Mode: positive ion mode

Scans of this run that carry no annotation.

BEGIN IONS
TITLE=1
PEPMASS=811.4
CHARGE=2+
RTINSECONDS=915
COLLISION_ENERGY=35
666.4 15
680.2 57
681.0 15
722.8 14
723.5 7
728.0 8
736.7 100
737.5 31
788.5 23
793.6 10
995.5 4
1065.4 4
1066.5 8
1164.6 11
1165.6 19
1166.6 7
1221.6 5
1222.6 8
END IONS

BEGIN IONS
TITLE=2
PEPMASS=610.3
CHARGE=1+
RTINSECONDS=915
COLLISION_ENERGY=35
195.1 15
196.2 4
236.2 5
237.1 6
349.3 4
365.2 6
366.2 13
368.2 5
369.3 10
397.2 62
398.2 95
436.1 8
437.2 11
448.1 60
449.3 100
577.5 8
578.3 36
592.4 5
END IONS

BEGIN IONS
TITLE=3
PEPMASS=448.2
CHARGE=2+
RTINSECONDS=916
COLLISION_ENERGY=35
136.2 10
253.1 10
380.9 8
389.6 46
403.5 100
439.1 24
643.2 68
806.3 79
END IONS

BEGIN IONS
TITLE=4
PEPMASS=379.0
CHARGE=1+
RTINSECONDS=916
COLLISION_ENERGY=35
310.0 41
311.0 100
END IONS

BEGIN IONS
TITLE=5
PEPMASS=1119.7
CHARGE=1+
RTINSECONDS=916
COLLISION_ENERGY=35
624.0 10
802.5 17
1054.0 100
END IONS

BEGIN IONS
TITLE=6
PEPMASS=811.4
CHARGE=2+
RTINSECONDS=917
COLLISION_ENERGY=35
665.9 7
666.5 14
680.0 18
680.7 57
722.8 13
723.5 4
728.1 8
736.7 100
737.5 38
788.5 28
793.6 10
1065.5 6
1066.5 7
1164.4 9
1165.5 23
1166.5 6
1221.7 5
1222.6 9
1223.5 4
END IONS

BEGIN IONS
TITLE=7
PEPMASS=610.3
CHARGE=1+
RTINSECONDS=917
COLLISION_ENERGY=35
195.1 20
196.1 6
236.2 9
237.2 5
365.2 9
366.3 15
368.2 10
369.2 9
397.2 76
398.2 100
435.4 4
436.2 12
437.2 13
448.2 84
449.2 100
577.3 9
578.2 39
592.3 4
END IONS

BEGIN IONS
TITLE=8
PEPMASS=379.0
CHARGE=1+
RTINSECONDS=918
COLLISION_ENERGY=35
310.0 32
311.0 100
END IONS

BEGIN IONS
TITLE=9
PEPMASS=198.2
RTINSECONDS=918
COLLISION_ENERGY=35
67.3 27
69.4 49
81.3 51
83.3 98
86.2 25
93.3 51
95.2 68
97.2 100
100.2 32
107.2 85
111.3 47
114.3 29
121.3 57
128.3 31
150.1 5
151.2 14
177.3 54
180.1 39
181.3 44
186.1 21
187.2 5
189.2 11
END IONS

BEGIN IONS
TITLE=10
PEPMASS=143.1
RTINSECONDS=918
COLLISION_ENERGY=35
97.1 5
102.2 6
122.5 7
125.2 100
END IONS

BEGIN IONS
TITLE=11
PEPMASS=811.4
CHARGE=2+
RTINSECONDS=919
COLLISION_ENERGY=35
666.1 13
666.8 4
680.2 52
680.9 14
722.8 14
728.2 9
736.9 100
737.9 4
788.4 25
793.7 13
802.1 5
1066.5 9
1164.5 8
1165.5 13
1166.5 6
1222.5 6
1223.6 4
END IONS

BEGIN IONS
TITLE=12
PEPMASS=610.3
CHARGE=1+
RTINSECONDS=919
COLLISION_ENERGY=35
195.2 12
196.2 8
236.2 6
237.2 5
365.2 9
366.3 17
368.1 5
369.2 9
397.2 52
398.2 100
436.1 7
437.2 13
448.1 50
449.2 94
577.5 6
578.4 37
END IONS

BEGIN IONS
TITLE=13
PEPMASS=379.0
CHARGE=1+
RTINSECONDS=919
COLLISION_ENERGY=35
310.0 30
311.0 100
END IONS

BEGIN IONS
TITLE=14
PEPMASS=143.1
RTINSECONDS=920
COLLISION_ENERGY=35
97.3 7
102.2 8
115.2 4
125.2 100
END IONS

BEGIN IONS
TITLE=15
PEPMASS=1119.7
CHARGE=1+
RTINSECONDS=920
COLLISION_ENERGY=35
392.5 49
917.4 28
1036.6 100
END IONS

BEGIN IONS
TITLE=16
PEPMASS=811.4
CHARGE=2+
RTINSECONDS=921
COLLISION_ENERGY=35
666.2 16
679.8 9
680.5 68
722.9 16
728.1 7
736.7 100
737.4 25
788.4 23
793.6 11
1066.5 10
1164.5 7
1165.4 17
1166.5 5
1221.6 4
1222.5 6
END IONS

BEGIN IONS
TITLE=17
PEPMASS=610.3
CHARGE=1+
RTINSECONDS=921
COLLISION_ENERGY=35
195.1 17
196.3 6
236.2 9
237.3 5
365.1 11
366.2 11
368.2 10
369.2 10
397.2 76
398.2 95
435.4 4
436.2 11
437.2 12
448.3 87
449.2 100
577.4 9
578.3 37
END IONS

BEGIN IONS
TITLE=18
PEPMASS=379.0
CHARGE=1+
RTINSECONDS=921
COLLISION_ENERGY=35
310.0 29
311.0 100
END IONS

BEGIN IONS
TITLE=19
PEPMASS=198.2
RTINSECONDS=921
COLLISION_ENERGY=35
69.3 53
81.2 57
83.3 98
93.3 66
95.3 60
97.3 100
100.2 45
106.1 4
107.3 57
111.2 46
121.2 63
125.3 35
128.2 47
154.1 5
163.3 33
170.1 7
175.8 7
177.3 68
178.2 7
180.3 64
181.3 33
185.9 23
END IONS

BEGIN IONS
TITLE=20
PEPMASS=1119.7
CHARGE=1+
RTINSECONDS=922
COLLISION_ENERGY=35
494.9 100
END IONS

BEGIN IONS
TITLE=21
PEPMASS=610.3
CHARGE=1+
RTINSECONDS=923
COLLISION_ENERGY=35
195.2 18
196.1 5
236.2 7
365.1 9
366.2 14
368.2 9
369.2 8
397.2 61
398.2 100
435.2 4
436.3 10
437.2 13
448.2 74
449.2 88
577.2 8
578.2 36
592.3 5
END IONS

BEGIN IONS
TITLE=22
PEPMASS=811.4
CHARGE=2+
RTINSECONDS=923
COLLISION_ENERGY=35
666.1 14
667.0 6
680.2 51
681.0 16
722.8 14
728.1 8
736.8 100
737.5 30
788.4 24
789.1 10
793.8 10
1066.5 9
1164.5 8
1165.5 20
1166.6 7
1221.6 4
1222.6 9
END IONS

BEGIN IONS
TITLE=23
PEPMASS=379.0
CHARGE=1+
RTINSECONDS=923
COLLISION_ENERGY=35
310.0 32
311.0 100
END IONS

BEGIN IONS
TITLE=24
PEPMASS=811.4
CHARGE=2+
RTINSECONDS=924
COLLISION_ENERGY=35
666.2 13
667.1 4
680.4 57
722.8 12
723.5 5
728.2 5
736.8 100
737.4 26
788.5 26
793.7 10
995.4 5
1065.5 5
1066.5 8
1164.5 8
1165.5 18
1166.6 6
1222.6 9
END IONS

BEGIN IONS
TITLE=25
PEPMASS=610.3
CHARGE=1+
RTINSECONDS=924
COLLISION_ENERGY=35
195.1 15
196.2 5
236.2 6
237.2 5
365.2 8
366.2 15
368.2 6
369.2 8
397.2 49
398.2 100
436.2 8
437.2 12
448.2 62
449.2 92
577.3 5
578.2 34
592.4 5
END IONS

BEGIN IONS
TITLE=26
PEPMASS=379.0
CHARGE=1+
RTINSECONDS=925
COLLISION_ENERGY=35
310.0 29
311.1 100
END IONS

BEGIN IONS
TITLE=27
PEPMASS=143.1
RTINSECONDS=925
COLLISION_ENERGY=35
97.2 6
102.2 10
122.0 4
122.9 6
125.2 100
END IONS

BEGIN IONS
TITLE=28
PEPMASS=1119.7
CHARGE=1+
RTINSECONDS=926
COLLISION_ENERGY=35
615.4 24
682.3 100
736.6 32
END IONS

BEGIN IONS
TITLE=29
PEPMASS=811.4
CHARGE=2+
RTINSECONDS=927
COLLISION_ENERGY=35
665.6 4
666.5 14
680.2 50
681.0 19
723.0 21
736.8 100
737.5 31
788.3 17
793.6 9
995.5 5
1066.5 6
1164.5 8
1165.5 21
1166.5 5
1222.5 8
END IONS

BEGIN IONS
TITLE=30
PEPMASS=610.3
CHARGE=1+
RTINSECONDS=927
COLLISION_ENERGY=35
195.2 12
196.2 4
236.2 5
237.2 4
337.3 4
365.2 5
366.3 12
368.2 6
369.2 9
397.3 44
398.2 100
436.2 7
437.2 10
448.3 54
449.2 90
578.2 32
593.3 5
END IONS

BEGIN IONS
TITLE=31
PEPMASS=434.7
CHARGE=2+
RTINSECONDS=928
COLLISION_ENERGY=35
226.3 8
313.3 7
326.1 60
328.8 14
331.2 82
382.2 4
538.2 65
543.2 100
544.1 4
656.3 4
END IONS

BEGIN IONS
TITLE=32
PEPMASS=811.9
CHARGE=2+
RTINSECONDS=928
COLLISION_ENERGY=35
666.5 16
680.3 33
681.0 38
723.5 15
728.5 6
737.2 100
737.9 18
788.9 17
789.5 5
794.0 11
1066.5 4
1067.4 6
1164.5 5
1165.5 11
1166.6 16
1223.6 6
END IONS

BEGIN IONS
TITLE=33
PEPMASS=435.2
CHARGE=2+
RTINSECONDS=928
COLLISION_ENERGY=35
226.3 5
313.3 7
326.2 55
327.2 10
328.7 15
329.4 4
331.2 100
332.3 13
382.4 4
538.2 66
539.3 16
543.2 90
544.2 19
656.4 4
END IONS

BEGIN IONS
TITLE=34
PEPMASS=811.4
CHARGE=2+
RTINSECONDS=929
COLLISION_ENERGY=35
665.8 5
666.6 13
680.2 49
680.9 17
722.8 14
723.4 5
736.8 100
737.4 27
788.5 21
793.2 6
793.8 8
1065.4 5
1066.4 6
1164.5 9
1165.5 17
1166.6 5
1221.6 5
1222.5 10
END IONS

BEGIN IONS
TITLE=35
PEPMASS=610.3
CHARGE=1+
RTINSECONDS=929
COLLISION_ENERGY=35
195.1 15
196.2 6
236.2 8
365.1 5
366.3 17
368.2 5
369.2 11
397.2 45
398.2 100
436.4 5
437.2 10
448.3 53
449.2 99
578.2 42
END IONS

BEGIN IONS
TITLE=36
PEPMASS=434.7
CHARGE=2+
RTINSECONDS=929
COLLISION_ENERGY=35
226.3 9
326.2 63
328.8 13
331.1 87
382.2 5
538.1 71
543.2 100
656.4 5
END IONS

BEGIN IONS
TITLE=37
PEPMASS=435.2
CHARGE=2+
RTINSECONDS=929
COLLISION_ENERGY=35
213.0 6
226.3 10
298.2 4
313.3 7
326.2 77
327.2 9
328.9 22
331.2 100
332.3 10
382.2 7
425.7 6
538.2 82
539.2 16
543.2 98
544.3 28
656.3 8
END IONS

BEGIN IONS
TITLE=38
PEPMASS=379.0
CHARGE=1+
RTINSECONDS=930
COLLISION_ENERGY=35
310.0 32
310.9 100
END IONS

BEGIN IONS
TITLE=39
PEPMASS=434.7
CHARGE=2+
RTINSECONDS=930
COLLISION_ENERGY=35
213.2 5
226.2 8
308.1 5
313.3 6
326.1 65
328.7 17
331.1 90
382.3 5
538.2 67
543.2 100
544.2 4
END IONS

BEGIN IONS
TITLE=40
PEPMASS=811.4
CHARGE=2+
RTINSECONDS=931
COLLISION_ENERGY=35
666.2 14
667.0 4
680.3 66
722.7 16
723.4 6
728.1 8
736.7 100
737.4 28
788.5 24
793.9 10
995.5 4
1065.4 4
1066.5 9
1164.5 10
1165.5 16
1166.6 5
1221.5 4
1222.5 10
END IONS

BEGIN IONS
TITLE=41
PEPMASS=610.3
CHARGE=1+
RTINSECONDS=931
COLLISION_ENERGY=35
174.1 4
195.1 17
196.1 6
236.2 7
365.3 8
366.2 16
368.2 6
369.1 9
397.2 71
398.2 100
434.2 4
436.3 10
437.1 13
448.2 73
449.2 98
577.2 6
578.2 34
592.6 4
END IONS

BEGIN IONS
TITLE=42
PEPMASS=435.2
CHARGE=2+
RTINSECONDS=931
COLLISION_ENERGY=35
226.2 7
313.3 7
326.1 64
327.2 11
328.8 16
331.2 100
332.3 9
382.4 6
425.6 4
538.2 74
539.3 16
543.2 97
544.3 24
656.3 6
END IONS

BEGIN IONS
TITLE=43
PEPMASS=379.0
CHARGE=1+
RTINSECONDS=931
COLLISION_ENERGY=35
310.0 31
310.9 100
END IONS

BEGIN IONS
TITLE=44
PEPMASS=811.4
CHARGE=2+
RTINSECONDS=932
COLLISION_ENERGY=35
666.3 14
679.9 12
680.5 44
722.7 10
728.0 9
736.9 100
788.4 17
793.6 10
1066.5 5
1165.6 17
1166.6 4
1222.5 6
END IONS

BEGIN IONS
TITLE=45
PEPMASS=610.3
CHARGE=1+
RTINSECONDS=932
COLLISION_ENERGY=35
195.1 15
196.2 6
236.2 5
365.2 6
366.2 12
368.2 8
369.3 8
397.2 44
398.3 94
436.1 6
437.1 10
448.2 52
449.2 100
577.4 5
578.3 40
END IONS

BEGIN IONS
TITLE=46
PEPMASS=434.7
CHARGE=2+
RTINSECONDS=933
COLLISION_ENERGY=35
213.0 5
226.2 7
308.1 5
313.3 6
326.1 62
328.7 10
331.2 86
382.3 4
425.7 4
538.1 60
543.2 100
544.1 6
656.3 6
END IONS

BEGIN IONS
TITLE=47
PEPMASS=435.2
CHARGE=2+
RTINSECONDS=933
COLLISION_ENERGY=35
226.3 6
313.3 6
326.1 77
327.3 8
328.8 21
331.2 92
332.3 11
382.3 7
538.2 65
539.2 16
543.2 100
544.2 19
656.3 6
END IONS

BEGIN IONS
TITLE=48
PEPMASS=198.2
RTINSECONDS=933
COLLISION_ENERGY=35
69.2 49
81.2 56
83.3 100
86.3 23
93.3 31
95.2 43
97.1 94
100.2 30
107.2 61
111.2 44
114.4 26
121.3 44
125.3 28
128.3 34
152.2 6
156.3 16
163.3 22
177.3 17
180.2 55
181.2 25
END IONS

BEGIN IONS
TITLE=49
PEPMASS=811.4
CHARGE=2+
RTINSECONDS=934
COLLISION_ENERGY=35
666.3 18
680.3 57
680.9 13
722.8 14
727.9 6
736.8 100
737.5 38
788.5 26
793.8 11
995.5 6
1066.5 8
1164.4 11
1165.5 19
1166.5 5
1222.4 10
END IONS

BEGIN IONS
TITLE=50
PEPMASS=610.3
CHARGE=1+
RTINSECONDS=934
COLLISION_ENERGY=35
195.1 13
196.1 6
224.2 4
236.2 7
365.2 9
366.2 13
368.2 6
369.2 9
397.1 63
398.2 100
435.4 5
436.2 10
437.1 14
448.1 68
449.2 90
577.2 8
578.3 34
592.2 4
END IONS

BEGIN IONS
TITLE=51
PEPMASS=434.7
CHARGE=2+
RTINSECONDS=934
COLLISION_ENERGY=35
226.2 6
308.2 10
313.2 9
326.2 66
328.7 15
331.2 90
538.2 65
543.2 100
544.2 8
656.4 7
END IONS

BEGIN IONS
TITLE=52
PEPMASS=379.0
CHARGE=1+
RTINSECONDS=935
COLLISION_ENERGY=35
310.0 32
311.0 100
END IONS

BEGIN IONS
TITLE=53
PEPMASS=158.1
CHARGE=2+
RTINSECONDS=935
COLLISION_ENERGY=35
112.2 89
140.1 100
END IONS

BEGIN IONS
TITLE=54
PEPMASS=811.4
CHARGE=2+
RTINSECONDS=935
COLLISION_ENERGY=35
666.2 17
667.0 4
680.2 52
681.0 17
722.8 12
723.4 7
728.2 6
736.7 100
737.4 29
738.0 5
788.5 30
793.5 12
1065.5 6
1066.5 9
1164.5 9
1165.5 22
1166.6 6
1221.6 5
1222.6 11
END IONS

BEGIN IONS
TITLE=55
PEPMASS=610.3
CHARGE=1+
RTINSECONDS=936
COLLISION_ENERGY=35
195.1 15
196.1 7
236.3 8
365.2 8
366.3 13
368.4 7
369.3 9
397.2 51
398.2 96
435.5 5
436.6 8
437.3 7
448.2 49
449.2 100
578.3 31
592.3 4
END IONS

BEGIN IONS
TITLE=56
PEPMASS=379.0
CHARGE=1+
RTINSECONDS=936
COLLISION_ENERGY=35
310.0 32
310.9 100
END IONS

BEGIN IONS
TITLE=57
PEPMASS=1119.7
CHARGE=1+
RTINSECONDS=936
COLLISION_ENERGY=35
842.6 54
917.9 100
END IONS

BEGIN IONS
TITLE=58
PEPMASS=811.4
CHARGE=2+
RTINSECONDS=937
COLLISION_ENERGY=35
666.2 13
666.9 6
680.2 50
681.0 15
722.8 16
723.5 4
727.6 4
736.7 100
737.4 29
788.4 26
793.3 7
793.9 8
995.6 4
1066.4 8
1164.6 12
1165.6 18
1166.5 5
1221.6 5
1222.5 8
END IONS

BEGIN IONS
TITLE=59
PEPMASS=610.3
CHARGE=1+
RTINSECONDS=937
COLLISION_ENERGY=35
174.2 5
195.1 15
196.2 7
236.2 9
237.2 5
365.2 6
366.2 14
368.2 6
369.2 11
397.3 54
398.3 100
436.2 9
437.3 13
448.2 56
449.2 96
577.8 16
578.5 24
593.4 5
END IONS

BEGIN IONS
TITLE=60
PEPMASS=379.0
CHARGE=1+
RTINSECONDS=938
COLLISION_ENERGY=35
310.1 36
311.0 100
END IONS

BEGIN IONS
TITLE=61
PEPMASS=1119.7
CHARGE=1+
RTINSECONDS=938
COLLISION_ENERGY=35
485.1 43
609.8 100
1015.5 93
1101.2 46
END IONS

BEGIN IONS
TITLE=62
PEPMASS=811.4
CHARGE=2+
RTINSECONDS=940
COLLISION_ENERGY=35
666.3 22
680.4 67
681.5 4
722.8 12
723.5 5
728.1 6
736.4 25
737.0 100
738.0 4
788.5 21
793.7 10
995.4 5
1066.5 7
1164.6 12
1165.6 19
1166.7 5
1221.7 6
1222.6 8
END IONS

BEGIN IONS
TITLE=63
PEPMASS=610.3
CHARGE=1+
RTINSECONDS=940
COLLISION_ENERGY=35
195.1 17
196.2 6
236.2 9
365.2 10
366.2 14
368.2 9
369.2 11
397.2 79
398.2 97
436.2 10
437.2 11
448.2 75
449.2 100
577.3 11
578.2 33
592.2 5
END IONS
